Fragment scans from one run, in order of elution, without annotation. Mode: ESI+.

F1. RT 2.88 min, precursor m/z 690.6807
tall (> 30 %): 229.153	234.110	235.122	269.107	296.166	323.178	331.161	363.176	397.171	428.216 | medium (5–30 %): 120.073	171.105	183.148	195.113	217.083	226.117	230.154	263.145	266.125	278.150	312.193	341.185	344.182	364.197	378.225	380.182	381.168	395.234	429.225	431.221	440.068	485.236	526.281	573.308	660.851	673.353

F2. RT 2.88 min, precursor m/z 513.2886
tall (> 30 %): 86.084	245.116 | medium (5–30 %): 112.064	120.069	167.116	171.145	195.104	199.139	209.088	217.132	223.152	226.114	229.156	230.069	246.122	262.163	270.160	276.125	278.149	279.166	284.138	285.145	292.163	294.160	342.178	343.192	373.188	387.191	394.221	414.185	427.275	428.250	455.264	456.264	472.281	473.310

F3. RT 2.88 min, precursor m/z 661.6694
tall (> 30 %): 244.127	341.183 | medium (5–30 %): 86.084	195.110	201.122	205.095	211.138	217.127	227.133	229.155	235.116	252.079	261.085	266.121	269.107	302.147	308.197	314.834	320.663	325.162	326.211	342.186	344.182	360.195	363.183	367.234	380.162	381.175	394.677	395.231	397.173	398.180	409.232	485.250	498.266	623.819

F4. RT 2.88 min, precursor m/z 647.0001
tall (> 30 %): 229.153	266.128	331.167	428.210 | medium (5–30 %): 84.032	120.071	155.076	167.111	183.139	195.112	199.101	217.134	227.106	230.161	231.151	234.110	244.124	245.130	259.179	268.173	278.151	296.160	326.188	342.186	344.184	345.196	360.198	363.171	367.243	377.217	469.247	471.225	476.271	526.277	567.301	588.304

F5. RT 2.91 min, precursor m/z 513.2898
tall (> 30 %): 245.114	342.182	455.265 | medium (5–30 %): 70.048	72.067	120.072	126.046	171.144	173.131	195.110	199.136	208.094	209.091	215.138	217.133	227.100	246.126	306.144	358.216	373.185	427.269	456.262	472.290	473.300 | short (≤ 5 %): 119.039	172.144	181.092	211.136	218.141	226.126	284.128	343.187	375.701	428.272	458.280	499.743

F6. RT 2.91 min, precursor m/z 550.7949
tall (> 30 %): 155.075	183.144	230.114	337.223 | medium (5–30 %): 70.048	136.068	213.085	217.132	226.143	231.114	232.122	235.144	236.145	240.172	245.126	246.125	252.138	263.138	308.201	338.231	365.219	399.197	400.205 | short (≤ 5 %): 86.008	138.124	233.124	261.120	313.193	326.205	331.203	350.681	366.224	408.197	439.204	496.258	512.299

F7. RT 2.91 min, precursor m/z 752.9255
tall (> 30 %): 215.137	226.119 | medium (5–30 %): 86.079	169.123	173.126	181.096	183.152	216.131	227.126	229.148	230.111	233.087	242.166	243.098	244.122	253.089	303.171	316.166	324.180	340.164	353.228	357.190	365.226	391.235	392.202	426.227	440.242	444.250	453.257	478.265	502.254	525.282	540.279	574.307	649.325	653.363

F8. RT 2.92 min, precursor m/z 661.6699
tall (> 30 %): 229.152	244.132	278.140	341.184 | medium (5–30 %): 110.062	131.047	141.092	147.068	183.145	201.119	211.140	230.119	250.116	252.147	265.124	266.120	269.107	277.088	296.208	326.209	328.170	342.192	355.171	376.220	380.665	396.227	397.168	399.708	425.233	439.186	486.249	511.755	534.290	543.765	587.259	632.969

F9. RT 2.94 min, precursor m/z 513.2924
tall (> 30 %): 171.144	217.131	245.117	342.183	455.265 | medium (5–30 %): 70.048	72.065	86.083	101.058	120.072	126.047	167.113	181.092	195.111	199.137	209.090	227.104	233.161	246.121	343.186	355.166	358.212	427.270	456.270	472.293	486.270 | short (≤ 5 %): 98.049	148.053	214.140	218.136	314.189	330.213	375.242	425.216	428.275	473.302

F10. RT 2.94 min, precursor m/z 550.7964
tall (> 30 %): 136.067	155.076	183.145	230.114	235.144	337.223	365.224 | medium (5–30 %): 70.050	72.066	137.077	156.078	211.144	213.085	214.094	217.132	224.132	229.151	231.115	240.167	245.127	252.132	253.137	261.135	263.138	268.164	302.153	338.225	342.189	360.194	366.222	373.152	399.207	467.282 | short (≤ 5 %): 250.156	477.245	484.289

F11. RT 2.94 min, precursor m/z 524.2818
tall (> 30 %): 171.145	199.140	245.120	376.683	395.157	425.210	480.259	508.246 | medium (5–30 %): 70.048	72.068	120.071	195.102	217.133	248.107	268.100	273.259	285.113	336.164	342.180	352.214	355.159	360.691	377.190	377.686	398.202	425.723	427.259	439.199	449.255	455.259	472.294	477.245	486.272	494.274	495.270	509.260

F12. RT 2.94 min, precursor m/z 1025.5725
tall (> 30 %): 245.116	342.181	427.271	455.266	486.266	583.327	781.464	827.435	828.432 | medium (5–30 %): 120.070	167.113	181.091	195.108	199.142	209.086	225.126	296.192	314.188	343.187	355.164	356.156	358.211	373.174	393.245	456.267	472.292	487.275	555.334	584.331	585.332	653.413	654.409	782.469	783.475	829.437	1025.569

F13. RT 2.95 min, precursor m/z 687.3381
tall (> 30 %): 229.153 | medium (5–30 %): 120.073	167.076	171.072	183.143	212.101	217.080	230.154	288.119	309.147	343.198	395.232	428.215	440.248	516.211	534.223 | short (≤ 5 %): 70.047	141.092	168.076	185.089	207.105	226.115	235.115	238.118	308.152	314.151	322.139	326.174	339.169	372.680	377.229	401.189	470.215	472.202	629.298	673.357

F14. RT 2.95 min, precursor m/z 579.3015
tall (> 30 %): 229.152 | medium (5–30 %): 70.049	72.066	120.074	148.058	159.085	168.085	169.094	187.066	211.132	215.117	219.129	221.090	227.109	230.154	245.116	256.140	259.117	274.129	284.151	309.156	314.167	326.223	338.212	355.159	361.163	368.716	410.173	411.711	419.185	425.245	455.261	473.285	499.300	559.343	570.295

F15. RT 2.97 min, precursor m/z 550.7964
tall (> 30 %): 155.076	183.145	230.111	337.222	365.218 | medium (5–30 %): 70.050	86.082	120.073	136.068	169.127	211.142	213.084	217.132	229.147	231.114	232.105	233.124	235.145	240.168	245.125	252.133	254.144	263.139	338.217	360.197	366.222	399.201	467.265 | short (≤ 5 %): 110.062	195.102	224.139	261.124	279.138	302.144	430.691	484.290

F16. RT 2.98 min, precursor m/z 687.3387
tall (> 30 %): 229.153 | medium (5–30 %): 120.072	167.075	184.101	185.089	189.086	212.102	217.082	230.153	288.117	309.143	326.176	419.191	423.219	428.211	440.245	488.212	516.217	534.230	535.228 | short (≤ 5 %): 70.051	171.071	195.081	213.101	242.096	267.126	304.132	314.141	331.165	332.156	358.168	363.191	395.227	403.160	517.222	527.281

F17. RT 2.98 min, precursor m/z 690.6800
tall (> 30 %): 229.152 | medium (5–30 %): 70.046	110.062	120.069	167.079	181.087	185.090	189.089	207.104	212.106	214.113	217.081	226.112	230.149	234.116	251.147	263.134	278.151	283.146	286.176	288.125	317.156	323.171	326.193	331.163	332.160	397.167	423.221	428.210	429.201	440.252	485.246	516.202	526.257	534.217	535.225

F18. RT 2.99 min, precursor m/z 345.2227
tall (> 30 %): 110.062	166.059	178.134	223.156	251.153 | medium (5–30 %): 111.056	140.162	157.097	177.069	184.093	189.091	190.135	202.084	205.143	206.121	211.092	224.152	229.152	230.157	234.116	236.142	254.215	261.138	279.144	297.077	298.020	302.128	318.224

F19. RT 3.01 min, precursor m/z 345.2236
tall (> 30 %): 70.046	110.063	178.125	223.151	251.149 | medium (5–30 %): 86.072	111.061	116.063	120.071	123.044	131.069	138.059	148.043	166.056	177.044	179.136	203.085	205.149	207.147	225.127	233.131	234.119	239.159	243.129	248.043	252.152	276.154	287.064	330.201 | short (≤ 5 %): 94.044	107.998	155.066	206.139	213.107	235.154	253.149

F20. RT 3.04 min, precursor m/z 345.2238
tall (> 30 %): 110.063	178.131	223.153	251.149 | medium (5–30 %): 70.049	83.042	86.086	105.025	111.063	139.062	166.059	179.132	204.131	207.129	224.162	226.104	229.152	234.123	285.188	291.215 | short (≤ 5 %): 93.033	107.046	109.054	116.059	138.124	162.065	167.121	183.143	184.058	206.121	207.230	209.106	231.057	238.047	280.130	302.147

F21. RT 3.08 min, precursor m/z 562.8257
tall (> 30 %): 120.072	171.145	199.110	217.133	227.101	229.118	245.127	292.167	342.180	344.183	455.265	472.296	555.325 | medium (5–30 %): 70.048	98.046	102.042	118.080	126.047	172.147	195.111	200.135	209.092	214.134	218.133	228.121	233.169	247.125	278.169	314.185	326.171	343.187	358.211	375.243	427.271	456.269	486.277

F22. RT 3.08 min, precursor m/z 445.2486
tall (> 30 %): 136.068	217.132	229.153	235.143 | medium (5–30 %): 70.051	72.056	86.078	86.968	119.039	120.073	127.080	137.072	155.077	167.111	183.147	209.134	215.131	218.131	223.156	232.153	236.035	240.173	243.109	245.127	246.133	248.144	252.135	264.138	273.149	286.178	352.257	383.237	384.223	393.209	399.211	441.205

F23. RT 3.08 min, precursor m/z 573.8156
tall (> 30 %): 171.146	199.130	217.132	425.209	426.222	474.747	475.243 | medium (5–30 %): 70.051	72.066	120.071	156.068	187.098	195.113	201.118	227.103	228.104	245.124	297.163	328.156	341.196	342.181	344.174	355.151	359.214	366.167	376.685	377.150	383.212	405.128	425.716	426.719	428.709	475.751	480.258	481.270	490.235

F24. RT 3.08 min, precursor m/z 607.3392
tall (> 30 %): 230.113 | medium (5–30 %): 70.047	126.046	138.116	155.074	171.142	185.164	188.135	198.117	199.100	211.141	213.081	213.160	217.130	219.133	223.151	229.149	231.111	233.136	236.152	245.128	251.157	252.130	255.149	261.132	292.228	326.170	337.229	340.690	342.183	358.218	365.219	427.272	525.696	550.140	583.349

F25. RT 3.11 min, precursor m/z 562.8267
tall (> 30 %): 120.073	171.146	199.110	217.133	227.102	229.118	245.126	342.183	344.182	427.273	455.269	472.295	486.270 | medium (5–30 %): 70.048	72.065	118.078	126.048	172.148	183.110	195.110	209.092	214.138	233.162	246.131	247.129	292.168	306.145	326.172	343.186	345.188	358.217	375.244	428.275	456.270	473.294	555.336

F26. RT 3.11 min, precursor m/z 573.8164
tall (> 30 %): 70.050	171.145	199.136	425.211	426.215	426.715	474.746 | medium (5–30 %): 98.049	120.073	130.042	166.069	169.128	172.147	217.131	227.108	229.154	230.118	245.130	342.176	344.186	360.693	366.166	376.682	389.196	402.225	417.218	425.730	427.236	443.269	449.254	452.753	475.252	480.257	508.239	509.268	518.219

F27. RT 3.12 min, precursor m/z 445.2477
tall (> 30 %): 136.070	155.074	217.135	229.153 | medium (5–30 %): 70.046	91.039	98.049	116.060	120.073	127.086	137.068	156.080	159.076	173.122	222.153	230.157	235.141	238.125	240.176	245.129	249.139	252.136	263.143	286.178	302.154	307.167	323.171	326.172	382.175	383.235	384.236	392.211	395.195	399.206	401.199	441.226

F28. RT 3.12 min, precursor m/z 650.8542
tall (> 30 %): 230.111 | medium (5–30 %): 70.047	127.078	155.082	173.124	183.146	201.123	202.122	213.084	217.131	229.155	231.118	233.125	235.144	245.122	252.134	255.163	282.188	300.193	301.198	337.224	342.176	365.216	581.344	594.324	609.353 | short (≤ 5 %): 291.182	313.196	338.199	343.202	408.173	415.249	418.242	428.207	463.254	469.285

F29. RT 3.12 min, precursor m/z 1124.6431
tall (> 30 %): 342.183	344.183	455.263	583.325	584.334	781.470	926.494 | medium (5–30 %): 159.914	167.113	199.140	227.099	229.106	247.150	295.166	314.178	343.179	393.256	427.265	443.260	456.268	472.269	473.273	486.275	554.327	555.327	610.730	639.381	653.394	654.407	782.467	783.465	827.443	908.504	927.516	928.522	1124.651

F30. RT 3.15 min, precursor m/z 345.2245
tall (> 30 %): 110.062	178.130	223.154	251.147 | medium (5–30 %): 70.052	95.049	123.107	166.057	179.132	183.146	199.098	205.133	206.130	224.155	229.157	252.154	287.178	298.152	319.207	331.179	335.170 | short (≤ 5 %): 136.078	171.114	189.099	191.121	194.138	207.119	215.096	233.144	234.130	235.140	291.214	292.238	302.194	304.191	330.182

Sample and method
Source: Pseudomonas aeruginosa
Instrument: microTOF LC
Genotype: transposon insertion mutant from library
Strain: PA14
Extract: ethyl acetate/methanol
Study: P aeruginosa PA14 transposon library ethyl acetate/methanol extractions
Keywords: proteomics
Accession: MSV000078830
